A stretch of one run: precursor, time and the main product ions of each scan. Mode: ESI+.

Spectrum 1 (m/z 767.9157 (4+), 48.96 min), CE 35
722.4112: 17
726.9400: 91
735.4130: 14
755.4528: 59
779.1026: 35
860.4481: 43
935.9246: 61
968.8959: 100
1132.5747: 20
1168.0676: 18
1983.7748: 17
1984.5504: 28
1990.5940: 21
1998.7469: 20

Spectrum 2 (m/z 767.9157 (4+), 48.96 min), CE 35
1888.6906: 18
1912.4003: 16
1919.6151: 18
1925.3035: 21
1948.2411: 22
1954.1848: 25
1958.2101: 33
1959.5573: 29
1971.2010: 100
1979.7550: 16
1981.0677: 49
1985.3031: 42
1990.8547: 59
1994.8551: 29

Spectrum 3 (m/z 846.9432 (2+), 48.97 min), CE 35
245.1523: 5
489.3931: 18
560.3868: 38
659.4328: 5
773.4813: 3
806.3328: 4
887.4751: 6
1034.5830: 13
1133.6794: 100
1204.7124: 77
1448.8578: 27

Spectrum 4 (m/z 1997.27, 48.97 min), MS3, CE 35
1836.0444: 26
1926.0852: 21
1936.3870: 24
1941.7336: 31
1942.7136: 20
1956.1902: 32
1961.6062: 19
1963.3521: 23
1965.3425: 100
1975.2021: 21
1983.7019: 51
1985.7908: 17
1988.7214: 59
1992.2427: 20

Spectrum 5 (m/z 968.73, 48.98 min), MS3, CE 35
425.3039: 6
593.5757: 13
664.4634: 12
745.1658: 8
755.5491: 34
790.8080: 10
850.6765: 22
886.1884: 15
889.7352: 13
908.5855: 5
933.8608: 4
935.6264: 100
945.3834: 12
948.2175: 25

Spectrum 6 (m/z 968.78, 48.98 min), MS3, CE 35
641.5199: 22
814.5945: 28
838.0370: 18
851.1337: 19
863.0083: 23
870.8314: 17
881.3730: 15
887.7464: 25
890.0656: 20
912.1526: 25
926.7478: 29
930.5681: 21
935.9556: 100
945.0537: 14

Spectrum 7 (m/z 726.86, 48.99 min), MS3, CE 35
227.1093: 9
316.0797: 9
326.2358: 20
471.2502: 27
542.3715: 18
565.1186: 8
570.5215: 19
624.1708: 34
641.5157: 9
673.0721: 14
698.7226: 9
699.5248: 10
702.0175: 100
712.8250: 53

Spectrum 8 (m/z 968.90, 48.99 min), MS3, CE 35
654.4354: 46
814.2280: 37
831.1806: 61
850.6983: 41
854.0629: 54
863.7734: 46
886.8705: 67
887.7394: 88
902.9797: 38
919.8212: 54
926.1304: 67
935.8484: 100
945.2700: 80
953.6968: 55

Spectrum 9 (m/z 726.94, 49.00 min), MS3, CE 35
227.2417: 12
316.2997: 12
326.1436: 12
471.3524: 22
472.3416: 11
542.3441: 21
570.2469: 11
624.4117: 17
641.3306: 23
645.4058: 36
672.3310: 12
673.4760: 46
701.5992: 33
702.3090: 100

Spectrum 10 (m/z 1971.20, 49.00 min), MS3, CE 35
1826.4795: 18
1883.6497: 45
1897.8137: 91
1902.2209: 26
1933.8630: 39
1938.3103: 28
1939.3691: 100
1942.3887: 26
1945.8477: 19
1946.8257: 20
1955.6738: 55
1963.5347: 52
1965.4800: 95
1966.5085: 23

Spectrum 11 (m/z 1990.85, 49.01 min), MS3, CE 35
1914.2844: 17
1914.9180: 18
1940.3274: 25
1944.6409: 23
1945.7820: 24
1953.1548: 20
1956.1985: 18
1959.8948: 64
1961.7253: 35
1971.4944: 100
1972.2981: 85
1977.0833: 50
1987.8313: 54
1988.7166: 79

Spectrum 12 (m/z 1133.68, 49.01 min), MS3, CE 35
890.6510: 4
1033.6407: 3
1034.7180: 19
1105.7094: 100
1116.0088: 3

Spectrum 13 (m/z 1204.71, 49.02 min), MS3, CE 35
740.4965: 3
961.5128: 5
1105.8213: 6
1132.6427: 5
1133.7249: 19
1160.7225: 5
1169.9441: 4
1176.8174: 100
1186.5940: 3
1187.8646: 13

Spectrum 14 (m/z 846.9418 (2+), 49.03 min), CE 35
245.1287: 5
489.3578: 21
560.2906: 34
659.3627: 4
887.5655: 4
1034.6570: 11
1133.7445: 100
1204.7324: 87
1448.8104: 28

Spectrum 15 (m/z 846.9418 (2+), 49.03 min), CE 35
245.0969: 5
489.3063: 23
560.3271: 50
561.4247: 6
659.3141: 6
725.1649: 10
1034.5364: 13
1035.6923: 5
1133.6735: 100
1134.7356: 40
1204.7239: 89
1205.7919: 38
1448.7721: 26
1449.8354: 16

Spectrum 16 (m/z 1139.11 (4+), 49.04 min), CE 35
1896.4510: 35
1918.8983: 27
1937.7433: 89
1947.6262: 48
1957.2960: 69
1958.4789: 39
1962.2772: 37
1967.1195: 33
1969.5472: 77
1972.8185: 28
1974.6425: 27
1985.6526: 32
1991.3274: 100
1992.5609: 49

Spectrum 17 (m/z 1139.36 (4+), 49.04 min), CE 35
840.6321: 14
1014.1685: 31
1051.5001: 10
1189.2826: 34
1238.2676: 100
1270.9318: 8
1917.9467: 14
1950.3602: 29
1967.6705: 22
1968.3474: 12
1985.7385: 9
1987.4247: 11
1994.4758: 18
1999.9545: 9

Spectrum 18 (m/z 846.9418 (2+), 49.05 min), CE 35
245.1601: 7
489.2880: 24
560.3257: 46
561.3215: 12
659.3001: 6
1034.5708: 10
1133.7351: 100
1134.6882: 49
1135.7612: 11
1204.6754: 77
1205.7087: 52
1206.7463: 10
1448.7809: 20
1449.8239: 16

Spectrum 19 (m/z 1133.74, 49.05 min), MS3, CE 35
890.6912: 7
1034.5273: 11
1105.7460: 100
1116.0293: 4

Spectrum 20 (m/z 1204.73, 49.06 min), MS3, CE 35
376.8307: 9
627.0075: 7
917.2788: 4
961.6625: 6
1073.7966: 7
1106.1449: 7
1116.0302: 5
1117.9028: 14
1133.2888: 5
1133.9955: 12
1142.7069: 7
1159.7377: 13
1176.9016: 100
1187.5615: 8

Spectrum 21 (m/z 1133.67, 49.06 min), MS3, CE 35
890.6541: 3
1034.7086: 19
1105.7018: 100
1115.7772: 5
1116.7712: 4

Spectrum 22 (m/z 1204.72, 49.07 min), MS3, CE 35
740.5955: 4
961.7112: 6
1105.6696: 7
1117.7789: 3
1132.8484: 8
1133.7330: 19
1159.5178: 3
1160.9065: 4
1176.7952: 100
1187.7192: 7

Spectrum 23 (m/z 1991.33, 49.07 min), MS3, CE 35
1929.6885: 45
1930.9634: 76
1934.3618: 32
1935.1616: 38
1963.5071: 71
1967.7896: 90
1969.6399: 52
1977.5232: 46
1978.5078: 42
1980.4827: 47
1983.5481: 32
1986.1135: 100
1987.5669: 95
1988.2432: 38

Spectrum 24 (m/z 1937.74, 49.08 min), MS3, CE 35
1772.9136: 17
1812.9009: 22
1851.2053: 18
1892.0176: 100
1895.8401: 27
1905.2329: 88
1906.6980: 50
1908.0796: 21
1919.2795: 15
1921.6873: 23
1929.2207: 19
1931.9778: 45
1933.5852: 18
1935.1379: 80

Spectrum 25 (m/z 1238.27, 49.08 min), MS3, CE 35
581.9623: 18
617.4585: 14
713.9959: 11
1009.1530: 13
1094.5203: 13
1139.3621: 39
1145.6659: 19
1167.1638: 13
1189.3121: 100
1194.6710: 15
1200.6909: 14
1213.9310: 12
1217.3936: 22
1223.0624: 35

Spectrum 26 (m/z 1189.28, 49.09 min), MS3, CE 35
349.9465: 20
489.3654: 55
670.5162: 38
796.0961: 21
834.0229: 49
925.4612: 39
1023.7849: 16
1083.0159: 13
1098.5327: 45
1110.3654: 67
1113.3689: 100
1139.3655: 36
1145.6309: 69
1170.4790: 89

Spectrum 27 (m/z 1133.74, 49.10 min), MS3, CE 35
890.6504: 5
1033.9921: 6
1034.7249: 21
1105.7480: 100
1115.6346: 3

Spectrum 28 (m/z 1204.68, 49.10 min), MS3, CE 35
961.6464: 5
1088.7441: 4
1105.7517: 5
1116.7754: 4
1117.6653: 4
1132.7936: 12
1133.7677: 30
1159.8265: 4
1160.7324: 6
1176.7909: 100
1186.6921: 5
1187.7283: 12

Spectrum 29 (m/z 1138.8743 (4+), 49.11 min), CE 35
1958.6141: 11
1961.5646: 10
1966.2000: 15
1970.8610: 28
1973.4274: 26
1976.0131: 9
1979.8646: 8
1981.6531: 28
1988.1173: 100
1989.3109: 13
1991.5409: 8
1994.3331: 12
1997.3392: 10
1999.4462: 11

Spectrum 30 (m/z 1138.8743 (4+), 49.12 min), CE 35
840.5442: 14
1014.1223: 26
1051.5094: 11
1189.4065: 28
1238.2646: 100
1858.3539: 20
1891.0736: 11
1932.9592: 19
1942.3038: 28
1969.3528: 18
1970.2491: 16
1972.4425: 20
1978.3177: 34
1996.4558: 29

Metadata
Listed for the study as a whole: food metagenome, blank sample
Acquired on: LTQ-FT (Thermo Fisher Scientific)
Sample: food: Cheese (Parmesan); organism: food metagenome
Data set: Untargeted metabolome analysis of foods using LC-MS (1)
